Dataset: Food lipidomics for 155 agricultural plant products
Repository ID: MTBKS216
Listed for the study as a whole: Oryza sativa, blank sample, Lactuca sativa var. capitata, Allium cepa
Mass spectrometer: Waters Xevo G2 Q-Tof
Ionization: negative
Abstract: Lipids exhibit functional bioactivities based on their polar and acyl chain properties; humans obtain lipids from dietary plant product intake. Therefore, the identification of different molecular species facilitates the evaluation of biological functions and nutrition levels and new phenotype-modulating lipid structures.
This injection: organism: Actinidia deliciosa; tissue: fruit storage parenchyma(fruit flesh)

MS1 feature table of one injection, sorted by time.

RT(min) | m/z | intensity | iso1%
4.84 | 819.570 | 1.9e2 | -
4.84 | 324.712 | 9.9e1 | -
4.84 | 903.652 | 5.2e2 | 48
4.84 | 107.024 | 2.6e2 | -
4.84 | 134.037 | 2.8e2 | -
4.84 | 123.053 | 2.6e2 | -
4.85 | 976.623 | 4.7e2 | -
4.85 | 200.854 | 3.1e2 | -
4.85 | 1000.635 | 1.8e2 | -
4.85 | 949.661 | 1.6e2 | -
4.86 | 651.473 | 2.8e2 | -
4.86 | 841.663 | 2.4e2 | -
4.87 | 924.676 | 4.4e2 | -
4.87 | 820.578 | 3.3e2 | -
4.87 | 887.679 | 3.0e2 | -
4.87 | 770.567 | 1.6e2 | -
4.87 | 914.638 | 4.0e2 | -
4.87 | 847.582 | 3.8e2 | -
4.87 | 130.039 | 1.8e2 | -
4.87 | 195.811 | 2.4e2 | -
4.87 | 800.540 | 2.3e2 | -
4.87 | 136.053 | 2.3e2 | -
4.87 | 930.482 | 1.0e2 | -
4.88 | 299.205 | 3.7e2 | -
4.88 | 829.601 | 2.7e2 | -
4.88 | 187.940 | 2.2e2 | -
4.88 | 814.556 | 1.5e2 | -
4.88 | 167.880 | 1.3e2 | -
4.88 | 700.499 | 3.3e2 | -
4.88 | 197.806 | 2.7e2 | -
4.88 | 844.608 | 2.4e2 | -
4.88 | 674.485 | 2.2e2 | -
4.88 | 846.574 | 1.5e2 | -
4.89 | 322.712 | 4.5e2 | -
4.89 | 672.467 | 4.4e2 | -
4.89 | 584.492 | 3.4e2 | -
4.89 | 771.382 | 1.2e2 | -
4.89 | 539.483 | 3.1e2 | -
4.89 | 119.025 | 2.6e2 | -
4.89 | 817.593 | 2.0e2 | -
4.89 | 914.653 | 1.9e2 | -
4.89 | 1038.655 | 1.2e2 | -
4.90 | 324.717 | 3.0e2 | -
4.91 | 320.721 | 4.2e2 | -
4.91 | 142.886 | 1.8e2 | -
4.91 | 159.976 | 2.6e2 | -
4.91 | 121.038 | 1.3e2 | -
4.92 | 822.558 | 2.8e2 | -
4.92 | 285.943 | 1.7e2 | -
4.92 | 850.607 | 1.3e2 | -
4.92 | 320.715 | 3.4e2 | -
4.92 | 805.584 | 3.2e2 | -
4.92 | 758.459 | 1.9e2 | -
4.92 | 136.048 | 1.2e2 | -
4.93 | 299.197 | 2.4e2 | -
4.93 | 698.486 | 5.2e2 | -
4.93 | 823.570 | 2.0e2 | -
4.93 | 107.024 | 1.9e2 | -
4.93 | 817.583 | 1.5e2 | -
4.94 | 913.679 | 1.4e2 | -
4.94 | 121.043 | 1.4e2 | -
4.94 | 200.863 | 9.9e1 | -
4.94 | 848.572 | 2.0e2 | -
4.95 | 978.635 | 1.4e2 | -
4.95 | 142.882 | 4.1e2 | -
4.95 | 299.205 | 3.1e2 | -
4.95 | 700.494 | 2.9e2 | -
4.95 | 320.721 | 2.4e2 | -
4.95 | 894.588 | 1.3e2 | -
4.95 | 846.614 | 1.3e2 | -
4.95 | 1260.745 | 9.5e1 | -
4.95 | 829.583 | 5.0e2 | -
4.95 | 1289.757 | 2.6e2 | -
4.95 | 860.624 | 2.5e2 | -
4.96 | 197.809 | 1.9e2 | -
4.96 | 182.836 | 1.4e2 | -
4.96 | 844.623 | 4.3e2 | -
4.97 | 856.607 | 4.2e2 | -
4.97 | 109.036 | 4.6e2 | -
4.97 | 670.446 | 4.3e2 | -
4.97 | 101.934 | 4.0e2 | -
4.97 | 159.977 | 1.7e2 | -
4.98 | 804.584 | 3.2e2 | 75
4.98 | 115.004 | 2.9e2 | -
4.98 | 134.896 | 1.6e2 | -
4.98 | 771.589 | 1.4e2 | -
4.98 | 861.633 | 1.2e2 | -
4.99 | 956.618 | 2.6e2 | -
4.99 | 858.648 | 1.8e2 | -
4.99 | 996.715 | 3.3e2 | -
4.99 | 847.588 | 1.8e2 | -
5.00 | 699.494 | 4.7e2 | -
5.00 | 123.056 | 3.1e2 | -
5.00 | 320.724 | 2.4e2 | -
5.01 | 691.436 | 3.5e2 | -
5.01 | 824.591 | 2.6e2 | -
5.01 | 136.050 | 2.3e2 | -
5.01 | 850.605 | 2.1e2 | -
5.01 | 771.578 | 1.4e2 | -
5.01 | 195.812 | 1.1e2 | -
